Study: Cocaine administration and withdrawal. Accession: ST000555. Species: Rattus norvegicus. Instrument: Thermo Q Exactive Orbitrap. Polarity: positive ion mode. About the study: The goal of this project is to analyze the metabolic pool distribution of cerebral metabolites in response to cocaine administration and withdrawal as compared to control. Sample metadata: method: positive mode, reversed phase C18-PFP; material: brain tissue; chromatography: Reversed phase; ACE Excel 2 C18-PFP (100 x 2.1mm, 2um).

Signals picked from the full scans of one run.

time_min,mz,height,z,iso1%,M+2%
2.32,133.2,7.7e4,-,-,-
2.32,324.2,7.4e4,1,28,15
2.32,150.1,5.8e4,-,-,-
2.33,722.3,5.1e4,-,-,-
2.33,499.8,4.8e4,-,-,-
2.33,764.4,4.3e4,-,-,-
2.33,519.1,2.9e4,-,-,-
2.33,489.5,2.7e4,-,-,-
2.33,448.2,3.6e4,1,44,-
2.33,292.4,3.1e4,-,-,-
2.33,323.5,2.9e4,-,-,-
2.33,372.0,2.8e4,-,-,-
2.33,856.2,2.7e4,-,-,-
2.34,684.0,6.1e4,-,-,-
2.34,525.0,6.0e4,-,-,-
2.34,370.9,3.0e4,-,-,-
2.34,221.3,1.2e5,-,-,-
2.34,582.3,8.9e4,1,28,-
2.34,450.3,4.0e4,-,-,-
2.34,872.7,2.7e4,-,-,-
2.35,300.4,7.5e4,-,-,-
2.35,363.3,4.6e4,1,36,-
2.35,483.7,3.5e4,-,-,-
2.35,599.5,2.8e4,-,-,-
2.36,206.1,8.1e4,-,-,-
2.36,249.2,7.0e4,-,-,-
2.36,574.3,3.2e4,-,-,-
2.36,105.1,3.2e4,-,-,-
2.36,282.2,3.1e4,-,-,-
2.36,281.3,5.2e4,-,-,-
2.36,805.4,3.1e4,-,-,-
2.36,428.6,3.0e4,-,-,-
2.37,460.3,7.4e4,-,-,-
2.37,274.1,4.8e4,-,-,-
2.37,226.1,4.0e4,-,-,-
2.37,194.1,3.7e4,-,-,-
2.37,297.3,3.2e4,-,-,-
2.38,479.8,9.4e4,1,23,-
2.38,639.4,9.3e4,1,19,-
2.38,306.2,5.2e4,-,-,-
2.38,571.9,4.1e4,-,-,-
2.38,444.2,3.6e4,-,-,-
2.38,368.2,3.5e4,-,-,-
2.38,243.1,2.9e4,-,-,-
2.38,567.5,2.7e4,1,47,-
2.39,176.1,8.1e4,-,-,-
2.39,488.0,5.5e4,1,50,-
2.39,295.1,4.5e4,1,31,-
2.39,510.5,2.9e4,-,-,-
2.39,577.9,4.6e4,1,37,-
2.39,137.2,4.4e4,-,-,-
2.39,172.1,4.2e4,-,-,-
2.39,610.8,3.1e4,-,-,-
2.39,594.2,2.7e4,-,-,-
2.40,216.1,7.5e4,-,-,-
2.40,162.1,7.0e4,-,-,-
2.40,576.7,3.3e4,-,-,-
2.40,213.9,3.0e4,-,-,-
2.40,287.2,2.9e4,-,-,-
2.41,610.1,3.6e4,-,-,-
2.41,144.4,5.7e4,-,-,-
2.41,440.9,4.3e4,-,-,-
2.42,199.1,8.6e4,-,-,-
2.42,241.2,5.6e4,-,-,-
2.42,292.3,3.6e4,-,-,-
2.42,461.1,2.8e4,-,-,-
2.43,267.2,4.5e4,-,-,-
2.43,553.3,3.3e4,-,-,-
2.43,454.7,1.1e5,1,21,-
2.43,319.3,3.3e4,-,-,-
2.43,459.0,3.0e4,-,-,-
2.43,663.8,2.7e4,-,-,-
2.43,607.7,2.6e4,1,52,-
2.44,425.3,3.1e4,-,-,-
2.45,315.2,3.0e4,-,-,-
2.46,626.0,1.0e5,-,-,-
2.46,575.6,8.8e4,1,54,-
2.46,946.9,6.8e4,-,-,-
2.46,610.3,6.4e4,-,-,-
2.46,87.2,6.2e4,-,-,-
2.46,572.7,4.2e4,1,32,-
2.46,95.4,3.9e4,-,-,-
2.46,976.1,3.9e4,1,35,-
2.46,789.8,3.7e4,-,-,-
2.46,631.9,1.2e5,1,10,-
2.46,375.1,1.1e5,1,35,-
2.46,262.2,8.0e4,-,-,-
2.46,757.9,7.5e4,1,32,-
2.46,608.2,5.5e4,-,-,-
2.46,283.2,5.5e4,-,-,-
2.46,316.5,5.0e4,-,-,-
2.46,605.4,3.4e4,-,-,-
2.46,590.9,3.0e4,-,-,-
2.47,493.3,5.6e4,-,-,-
2.47,370.3,5.5e4,-,-,-
2.47,650.6,5.3e4,-,-,-
2.47,240.6,4.1e4,-,-,-
2.47,843.1,4.1e4,-,-,-
2.47,669.6,3.8e4,-,-,-
2.47,396.2,3.3e4,-,-,-
2.47,495.2,2.7e4,1,45,-
2.48,813.0,1.0e5,1,62,-
2.48,224.2,8.2e4,-,-,-
2.48,207.2,8.9e4,-,-,-
2.48,314.2,6.3e4,-,-,-
2.48,812.4,4.5e4,-,-,-
2.48,570.1,3.1e4,-,-,-
2.48,486.9,3.1e4,-,-,-
2.48,436.5,2.7e4,-,-,-
2.49,545.3,3.4e4,-,-,-
2.49,636.5,2.8e4,-,-,-
2.49,461.8,2.6e4,-,-,-
2.49,537.5,1.1e5,1,19,-
2.49,426.1,5.1e4,-,-,-
2.49,761.9,2.8e4,-,-,-
2.49,683.9,2.7e4,-,-,-
2.49,387.2,2.7e4,-,-,-
2.50,571.5,1.1e5,-,-,-
2.50,360.4,6.9e4,-,-,-
2.50,440.3,3.7e4,-,-,-
2.50,494.7,3.1e4,-,-,-
2.50,208.2,3.0e4,-,-,-
2.51,457.4,7.5e4,-,-,-
2.51,218.1,4.8e4,-,-,-
2.51,760.9,3.1e4,-,-,-
2.52,366.8,1.0e5,-,-,-
2.52,488.5,1.0e5,-,-,-
2.52,721.0,7.0e4,-,-,-
2.52,95.5,6.3e4,-,-,-
2.52,578.0,5.6e4,-,-,-
2.52,456.3,4.7e4,-,-,-
2.52,438.3,5.5e4,-,-,-
2.52,720.5,4.4e4,-,-,-
2.52,460.2,3.7e4,-,-,-
2.52,542.5,3.4e4,-,-,-
2.52,813.4,3.0e4,-,-,-
2.53,458.2,4.3e4,-,-,-
2.53,398.3,3.8e4,-,-,-
2.53,534.9,3.6e4,-,-,-
2.53,144.2,3.4e4,-,-,-
2.54,983.6,3.2e4,-,-,-
2.54,179.2,5.9e4,-,-,-
2.55,553.9,8.6e4,-,-,-
2.55,803.7,7.7e4,-,-,-
2.55,322.3,4.7e4,-,-,-
2.55,295.3,4.6e4,-,-,-
2.55,459.2,3.4e4,-,-,-
2.55,475.9,2.7e4,-,-,-
2.56,971.6,3.9e4,-,-,-
2.56,284.2,3.6e4,-,-,-
2.56,361.1,1.1e5,-,-,-
2.56,390.0,8.5e4,-,-,-
2.56,414.2,7.4e4,-,-,-
2.56,648.3,7.1e4,-,-,-
2.56,555.8,3.3e4,-,-,-
2.56,637.1,3.1e4,-,-,-
2.56,681.0,2.8e4,-,-,-
2.57,358.0,1.2e5,-,-,-
2.57,433.0,8.7e4,-,-,-
2.57,365.3,6.3e4,-,-,-
2.57,519.9,6.1e4,-,-,-
2.57,335.3,5.9e4,-,-,-
2.57,363.5,5.9e4,-,-,-
2.57,804.4,5.2e4,1,31,-
2.57,557.9,5.1e4,1,39,-
2.57,708.7,5.0e4,-,-,-
2.57,362.3,4.6e4,-,-,-
2.57,524.9,4.4e4,-,-,-
2.57,545.0,4.2e4,-,-,-
2.57,615.4,4.1e4,-,-,-
2.57,631.7,4.1e4,-,-,-
2.57,554.7,4.0e4,-,-,-
2.57,381.1,3.9e4,-,-,-
2.57,507.9,3.7e4,-,-,-
2.57,436.8,3.5e4,-,-,-
2.57,541.0,3.5e4,-,-,-
2.57,435.3,3.3e4,-,-,-
2.57,439.9,3.3e4,-,-,-
2.57,675.0,3.0e4,-,-,-
2.57,528.1,2.9e4,-,-,-
2.57,382.2,2.8e4,-,-,-
2.57,427.3,2.7e4,-,-,-
2.58,167.3,1.2e5,-,-,-
2.58,657.4,1.1e5,1,52,-
2.58,585.2,7.5e4,1,54,-
2.58,564.7,6.4e4,-,-,-
2.58,587.1,5.9e4,-,-,-
2.58,618.2,5.1e4,-,-,-
2.58,645.0,4.0e4,-,-,-
2.58,614.2,3.9e4,-,-,-
2.58,533.3,3.9e4,-,-,-
2.58,641.4,3.5e4,-,-,-
2.58,449.6,3.4e4,-,-,-
2.58,404.3,3.4e4,-,-,-
2.58,678.7,3.3e4,-,-,-
2.58,339.2,3.2e4,-,-,-
2.58,727.4,3.2e4,-,-,-
2.58,284.6,3.1e4,-,-,-
2.58,512.1,3.1e4,-,-,-
2.58,563.1,3.0e4,-,-,-
2.58,546.1,3.0e4,-,-,-
2.58,550.5,3.0e4,-,-,-
2.58,603.3,2.9e4,-,-,-
2.58,787.5,2.9e4,-,-,-
2.58,696.6,2.9e4,-,-,-
2.58,582.0,2.9e4,-,-,-
2.58,703.6,2.7e4,-,-,-
2.58,775.9,2.7e4,-,-,-
2.58,479.2,2.7e4,-,-,-
2.58,572.9,1.1e5,-,-,-
2.58,373.9,8.8e4,-,-,-
2.58,796.6,8.8e4,1,36,-
2.58,577.0,6.7e4,-,-,-
2.58,582.9,5.8e4,-,-,-
2.58,690.0,5.7e4,-,-,-
2.58,703.1,5.6e4,-,-,-
2.58,644.0,5.6e4,-,-,-
2.58,561.0,5.2e4,-,-,-
2.58,651.9,5.2e4,-,-,-
2.58,601.7,4.6e4,-,-,-
2.58,405.0,4.5e4,-,-,-
2.58,385.1,3.8e4,-,-,-
2.58,665.5,3.6e4,-,-,-
2.58,666.1,3.5e4,-,-,-
2.58,768.3,3.5e4,-,-,-
2.58,645.7,3.0e4,-,-,-
2.58,670.7,3.0e4,-,-,-
2.58,663.5,2.7e4,-,-,-
2.59,736.2,1.1e5,-,-,-
2.59,444.9,1.1e5,-,-,-
2.59,110.2,1.0e5,1,16,-
2.59,444.1,1.0e5,-,-,-
2.59,598.8,9.0e4,1,62,-
2.59,589.1,6.6e4,-,-,-
2.59,583.7,6.6e4,-,-,-
2.59,642.8,6.1e4,-,-,-
2.59,552.0,5.4e4,-,-,-
2.59,245.0,5.1e4,-,-,-
2.59,737.6,5.0e4,-,-,-
2.59,274.0,4.6e4,-,-,-
2.59,638.7,4.2e4,-,-,-
2.59,600.8,3.8e4,-,-,-
2.59,575.5,3.7e4,-,-,-
2.59,682.0,3.7e4,-,-,-
2.59,406.1,3.6e4,-,-,-
2.59,699.6,3.5e4,-,-,-
2.59,734.6,3.5e4,-,-,-
2.59,602.2,3.2e4,-,-,-
2.59,777.2,3.2e4,-,-,-
2.59,770.7,3.0e4,-,-,-
2.59,407.2,3.0e4,-,-,-
2.59,813.9,2.9e4,-,-,-
2.59,230.1,2.7e4,-,-,-
2.60,373.4,1.2e5,-,-,-
2.60,606.0,1.1e5,-,-,-
2.60,590.6,9.0e4,-,-,-
2.60,316.1,8.0e4,-,-,-
2.60,607.0,7.4e4,-,-,-
2.60,596.2,6.3e4,-,-,-
2.60,445.8,6.2e4,-,-,-
2.60,611.9,5.7e4,-,-,-
2.60,653.1,4.6e4,-,-,-
2.60,608.9,4.1e4,-,-,-
2.60,576.4,3.9e4,-,-,-
2.60,774.2,3.7e4,-,-,-
2.60,384.2,3.2e4,-,-,-
2.60,604.9,3.2e4,-,-,-
2.60,623.9,2.9e4,-,-,-
2.60,592.4,8.0e4,-,-,-
2.60,638.1,5.5e4,-,-,-
2.61,570.7,8.0e4,-,-,-
2.61,790.3,5.7e4,-,-,-
2.61,612.6,4.1e4,-,-,-
2.61,854.3,3.6e4,-,-,-
2.61,455.1,3.4e4,-,-,-
2.61,855.2,3.1e4,-,-,-
2.61,569.5,3.1e4,-,-,-
2.61,659.4,3.0e4,-,-,-
2.61,542.1,2.8e4,-,-,-
2.62,217.1,1.2e5,-,-,-
2.62,713.0,6.5e4,-,-,-
2.62,475.3,6.2e4,-,-,-
2.62,318.3,5.5e4,-,-,-
2.62,341.4,4.1e4,-,-,-
2.62,633.6,3.7e4,-,-,-
2.62,461.7,3.2e4,-,-,-
2.62,486.5,2.8e4,-,-,-
2.62,785.1,8.6e4,1,45,-
2.62,182.1,4.3e4,-,-,-
2.62,305.3,4.2e4,-,-,-
2.62,634.7,3.2e4,-,-,-
2.62,950.5,2.8e4,-,-,-
2.63,195.1,7.8e4,-,-,-
2.63,785.7,6.3e4,1,46,-
2.63,402.9,4.8e4,-,-,-
2.63,242.3,4.2e4,-,-,-
2.63,791.4,3.4e4,-,-,-
2.63,556.3,2.8e4,-,-,-
2.63,579.1,2.8e4,-,-,-
2.64,610.7,8.0e4,-,-,-
2.64,607.5,7.0e4,-,-,-
2.64,763.0,5.8e4,-,-,-
2.64,908.5,5.7e4,-,-,-
2.64,485.8,4.3e4,-,-,-
2.64,712.0,4.3e4,-,-,-
2.64,551.1,3.9e4,-,-,-
2.64,603.8,3.5e4,-,-,-
2.64,546.1,2.9e4,-,-,-
2.64,830.3,7.1e4,-,-,-
2.64,333.2,4.4e4,-,-,-
2.64,427.6,4.1e4,-,-,-
2.64,584.1,4.0e4,-,-,-
2.64,340.3,3.9e4,-,-,-
2.64,158.2,3.6e4,-,-,-
2.64,769.0,3.4e4,-,-,-
2.64,538.7,3.0e4,-,-,-
2.64,443.3,2.9e4,-,-,-
2.65,413.3,1.1e5,-,-,-
2.65,569.9,4.4e4,-,-,-
2.65,932.4,4.3e4,-,-,-
2.65,623.1,4.1e4,-,-,-
2.65,404.1,3.7e4,-,-,-
2.65,514.8,3.2e4,-,-,-
2.65,626.0,2.8e4,-,-,-
2.65,572.0,2.6e4,-,-,-
2.66,311.4,4.8e4,-,-,-
2.66,498.9,2.8e4,-,-,-
2.66,312.4,2.8e4,-,-,-
2.66,720.5,2.7e4,-,-,-
2.66,911.3,6.6e4,-,-,-
2.66,724.7,5.2e4,1,43,-
2.66,595.3,4.8e4,-,-,-
2.66,327.3,4.4e4,-,-,-
2.66,800.3,4.4e4,-,-,-
2.66,600.3,3.6e4,-,-,-
2.66,476.7,3.4e4,-,-,-
2.66,548.5,2.7e4,-,-,-
2.67,295.2,1.1e5,1,29,-
2.67,725.1,1.0e5,-,-,-
2.68,581.8,4.6e4,-,-,-
2.68,794.6,4.5e4,-,-,-
2.68,209.2,4.1e4,-,-,-
2.68,729.6,3.8e4,1,54,-
2.68,784.6,2.9e4,-,-,-
2.68,505.1,2.6e4,-,-,-
2.68,375.2,9.8e4,1,31,-
2.68,705.6,8.6e4,-,-,-
2.68,580.1,6.6e4,-,-,-
2.68,415.2,4.9e4,-,-,-
2.68,224.2,4.2e4,-,-,-
2.68,834.7,3.7e4,-,-,-
2.69,529.7,9.6e4,1,36,-
2.69,502.3,7.2e4,-,-,-
2.69,670.9,5.8e4,-,-,-
2.69,793.9,4.3e4,-,-,-
2.69,518.3,3.3e4,-,-,-
2.70,391.1,8.2e4,-,-,-
2.70,503.4,4.9e4,-,-,-
2.70,418.6,3.2e4,-,-,-
2.70,528.5,2.6e4,-,-,-
2.70,267.3,6.2e4,-,-,-
2.70,403.2,6.2e4,1,42,26
2.70,547.7,4.3e4,-,-,-
2.70,672.5,4.1e4,-,-,-
2.70,843.2,3.5e4,-,-,-
2.71,565.4,4.7e4,-,-,-
2.71,474.5,4.5e4,-,-,-
2.71,541.8,4.0e4,-,-,-
2.71,194.7,4.0e4,-,-,-
2.71,273.2,4.0e4,-,-,-
2.71,929.7,3.9e4,-,-,-
2.71,446.3,3.7e4,-,-,-
2.71,517.4,3.3e4,-,-,-
2.71,548.2,3.1e4,-,-,-
2.71,501.0,3.0e4,-,-,-
2.72,674.2,8.4e4,-,-,-
2.72,539.6,7.4e4,-,-,-
2.72,690.2,6.3e4,-,-,-
2.72,673.3,5.9e4,-,-,-
2.72,447.4,4.6e4,-,-,-
2.72,177.1,4.2e4,-,-,-
2.72,262.1,4.0e4,-,-,-
2.72,566.0,3.9e4,-,-,-
2.72,611.6,3.3e4,-,-,-
2.72,485.4,2.9e4,-,-,-
2.72,449.8,8.0e4,-,-,-
2.72,392.4,7.9e4,-,-,-
2.72,529.0,7.4e4,-,-,-
2.72,451.2,5.6e4,-,-,-
2.72,488.2,4.9e4,-,-,-
2.72,469.4,2.7e4,-,-,-
2.73,771.0,1.1e5,1,58,-
2.73,722.4,7.7e4,1,47,-
2.73,829.7,5.3e4,-,-,-
2.73,930.1,5.0e4,-,-,-
2.73,588.9,4.5e4,-,-,-
2.73,212.2,4.5e4,-,-,-
2.73,496.4,3.9e4,-,-,-
2.73,975.7,3.8e4,-,-,-
2.73,462.0,3.8e4,-,-,-
